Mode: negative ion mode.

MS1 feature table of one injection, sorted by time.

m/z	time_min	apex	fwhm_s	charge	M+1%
976.220	5.41	2.2e1	7	-	-
685.213	5.42	2.6e1	7	-	-
305.786	5.42	1.0e1	12	-	-
247.944	5.42	1.0e1	6	-	-
824.142	5.44	3.3e1	5	-	-
102.950	5.44	9.1e0	11	-	-
270.869	5.46	9.1e0	8	-	-
250.940	5.48	1.6e1	7	-	-
145.901	5.49	1.1e1	18	-	-
148.905	5.49	1.0e1	9	-	-
190.891	5.51	1.4e1	8	-	-
757.236	5.53	1.7e1	9	-	-
1054.261	5.54	1.3e1	9	-	-
301.788	5.56	1.0e1	10	-	-
308.784	5.58	1.1e1	17	-	-
753.294	5.59	2.8e1	9	-	-
789.260	5.59	2.2e1	7	-	-
246.941	5.59	1.9e1	21	-	-
904.131	5.59	1.8e1	5	-	-
900.153	5.61	3.2e1	6	-	-
902.117	5.61	2.8e1	6	-	-
697.256	5.61	1.5e1	12	-	-
900.130	5.63	3.0e1	5	-	-
875.168	5.63	2.6e1	7	-	-
250.945	5.63	2.2e1	10	-	-
438.038	5.63	1.1e1	5	-	-
747.249	5.63	9.1e0	12	-	-
829.181	5.65	2.8e1	6	-	-
828.171	5.65	2.1e1	8	-	-
246.857	5.65	1.2e1	9	-	-
746.254	5.68	2.8e1	4	-	-
148.901	5.68	1.5e1	8	-	-
809.218	5.70	7.7e0	6	-	-
979.225	5.71	2.2e1	6	-	-
683.080	5.73	2.5e1	6	-	-
144.898	5.73	2.3e1	11	-	-
142.899	5.73	1.6e1	12	-	-
477.066	5.75	1.6e1	9	-	-
303.797	5.75	8.7e0	10	-	-
1021.242	5.75	6.1e0	9	-	-
100.936	5.75	5.3e0	8	-	-
137.009	5.76	1.8e1	55	-	-
240.861	5.76	8.7e0	8	-	-
250.943	5.78	2.0e1	13	-	-
653.231	5.78	9.0e0	9	-	-
143.901	5.82	2.1e1	38	-	-
184.896	5.82	8.7e0	4	-	-
463.216	5.83	2.4e1	6	-	-
163.059	5.83	8.1e0	8	-	-
1047.201	5.83	6.1e0	5	-	-
304.782	5.85	9.1e0	8	-	-
893.323	5.87	2.4e1	8	1	33
115.922	5.87	1.4e1	21	-	-
497.243	5.88	7.7e0	7	-	-
220.832	5.88	6.1e0	9	-	-
145.900	5.90	1.5e1	6	-	-
156.898	5.92	3.2e1	13	-	-
146.900	5.92	2.6e1	49	-	-
246.937	5.92	1.5e1	10	-	-
158.894	5.95	2.9e1	9	-	-
981.320	5.95	2.1e1	6	-	-
142.895	5.95	1.5e1	11	-	-
701.979	6.00	2.4e1	4	-	-
561.086	6.00	1.2e1	4	-	-
383.169	6.04	2.4e1	3	-	-
538.023	6.04	1.5e1	7	-	-
143.901	6.07	1.3e1	6	-	-
156.894	6.09	3.1e1	18	-	-
250.940	6.10	1.4e1	13	-	-
842.177	6.14	2.4e1	6	-	-
804.243	6.14	2.3e1	4	-	-
1030.087	6.14	2.1e1	6	-	-
1057.039	6.16	2.8e1	5	-	-
807.268	6.16	2.8e1	5	-	-
711.223	6.16	2.7e1	9	-	-
954.158	6.16	2.6e1	6	-	-
985.095	6.17	3.2e1	8	-	-
863.275	6.17	2.9e1	7	-	-
161.047	6.17	2.4e1	4	-	-
899.178	6.17	1.7e1	10	-	-
940.171	6.19	2.8e1	6	-	-
941.168	6.19	2.7e1	6	-	-
762.262	6.19	2.6e1	7	-	-
794.689	6.19	2.5e1	4	-	-
200.893	6.19	2.0e1	10	-	-
1033.096	6.21	2.6e1	3	-	-
144.897	6.21	2.6e1	33	-	-
878.155	6.21	2.4e1	7	-	-
1000.111	6.21	2.2e1	7	-	-
1135.998	6.21	1.5e1	5	-	-
158.892	6.22	2.8e1	31	-	-
517.233	6.26	2.5e1	4	-	-
143.899	6.29	2.0e1	10	-	-
757.222	6.29	2.0e1	7	-	-
246.942	6.29	1.5e1	8	-	-
158.896	6.31	3.0e1	14	-	-
148.906	6.31	1.6e1	7	-	-
302.789	6.33	1.9e1	7	-	-
146.898	6.34	2.3e1	7	-	-
1095.055	6.36	1.8e1	14	-	-
248.941	6.36	1.7e1	27	-	-
879.164	6.38	2.9e1	5	-	-
1032.092	6.38	2.2e1	9	1	94
1004.152	6.39	3.3e1	5	-	-
1062.051	6.39	2.2e1	9	-	-
161.047	6.39	1.5e1	9	-	-
112.988	6.39	8.1e0	9	-	-
401.126	6.41	3.3e1	10	-	-
1016.118	6.41	2.9e1	6	-	-
943.151	6.41	2.8e1	8	-	-
1061.065	6.41	2.7e1	9	-	-
200.895	6.41	2.5e1	8	-	-
1031.070	6.41	2.4e1	10	-	-
1118.186	6.41	2.2e1	5	-	-
1058.031	6.41	2.2e1	10	-	-
1065.044	6.41	2.0e1	5	-	-
999.096	6.41	2.0e1	5	-	-
927.167	6.41	1.7e1	7	-	-
1035.088	6.41	1.7e1	10	-	-
1041.063	6.41	1.7e1	7	-	-
111.930	6.43	3.2e1	4	-	-
905.159	6.43	3.1e1	6	-	-
962.141	6.43	1.6e1	7	-	-
1007.097	6.43	1.5e1	8	-	-
878.144	6.46	1.7e1	12	-	-
250.942	6.48	1.4e1	12	-	-
918.157	6.51	2.7e1	6	-	-
996.122	6.51	2.3e1	6	-	-
985.081	6.51	2.2e1	8	-	-
1637.482	6.53	1.9e1	6	-	-
984.110	6.53	1.5e1	5	-	-
137.009	6.60	1.4e1	9	-	-
755.251	6.60	9.1e0	7	-	-
145.900	6.62	1.3e1	11	-	-
605.158	6.65	2.0e1	8	-	-
178.843	6.65	1.5e1	12	-	-
146.900	6.67	3.1e1	18	-	-
391.140	6.67	2.0e1	14	-	-
246.939	6.67	1.8e1	11	-	-
246.864	6.67	9.1e0	8	-	-
873.190	6.68	9.5e0	8	-	-
112.991	6.68	6.6e0	15	-	-
122.969	6.70	3.0e1	9	-	-
992.098	6.70	1.8e1	7	-	-
163.058	6.70	8.7e0	5	-	-
144.897	6.72	2.8e1	24	-	-
492.155	6.72	2.5e1	6	-	-
990.112	6.72	2.2e1	7	-	-
908.194	6.72	1.6e1	8	-	-
827.243	6.73	2.7e1	6	-	-
235.063	6.73	2.2e1	6	-	-
990.084	6.73	2.1e1	6	-	-
919.148	6.73	1.4e1	7	-	-
991.118	6.75	3.1e1	6	-	-
995.106	6.75	3.0e1	5	-	-
115.920	6.75	2.1e1	8	-	-
929.167	6.75	2.1e1	7	-	-
988.098	6.75	2.0e1	6	-	-
754.375	6.75	2.0e1	7	-	-
117.927	6.79	7.1e0	9	-	-
140.898	6.80	1.8e1	15	-	-
163.887	6.80	5.1e0	9	-	-
529.236	6.82	3.1e1	9	-	-
142.894	6.82	1.9e1	8	-	-
447.072	6.84	1.4e1	5	-	-
445.137	6.85	1.6e1	8	-	-
270.871	6.85	1.0e1	5	-	-
247.944	6.85	6.1e0	10	-	-
600.292	6.87	1.6e1	8	-	-
247.950	6.87	6.1e0	7	-	-
158.898	6.89	3.1e1	9	-	-
102.934	6.89	8.5e0	11	-	-
245.858	6.90	6.1e0	10	-	-
303.788	6.92	5.1e0	11	-	-
670.102	6.94	1.5e1	8	-	-
200.896	6.96	1.2e1	12	-	-
306.791	6.96	1.1e1	9	-	-
508.254	6.96	1.0e1	7	-	-
541.273	6.96	1.0e1	8	-	-
190.891	6.97	1.4e1	13	-	-
539.291	6.99	2.8e1	7	-	-
769.233	6.99	9.1e0	4	-	-
244.865	6.99	9.1e0	10	-	-
250.946	7.01	1.9e1	27	-	-
511.232	7.04	8.1e0	5	-	-
102.943	7.06	1.5e1	10	-	-
146.938	7.06	1.2e1	9	-	-
189.886	7.06	1.0e1	9	-	-
200.890	7.07	1.2e1	7	-	-
188.887	7.07	1.1e1	10	-	-
259.825	7.09	1.1e1	9	-	-
260.820	7.09	9.6e0	9	-	-
174.862	7.09	8.3e0	9	-	-
158.894	7.11	3.2e1	37	-	-
178.843	7.11	1.6e1	7	-	-
320.763	7.13	4.1e0	7	-	-
531.247	7.14	1.7e1	20	-	-
520.245	7.14	1.2e1	12	-	-
440.271	7.18	5.9e0	7	-	-
114.933	7.18	5.1e0	7	-	-
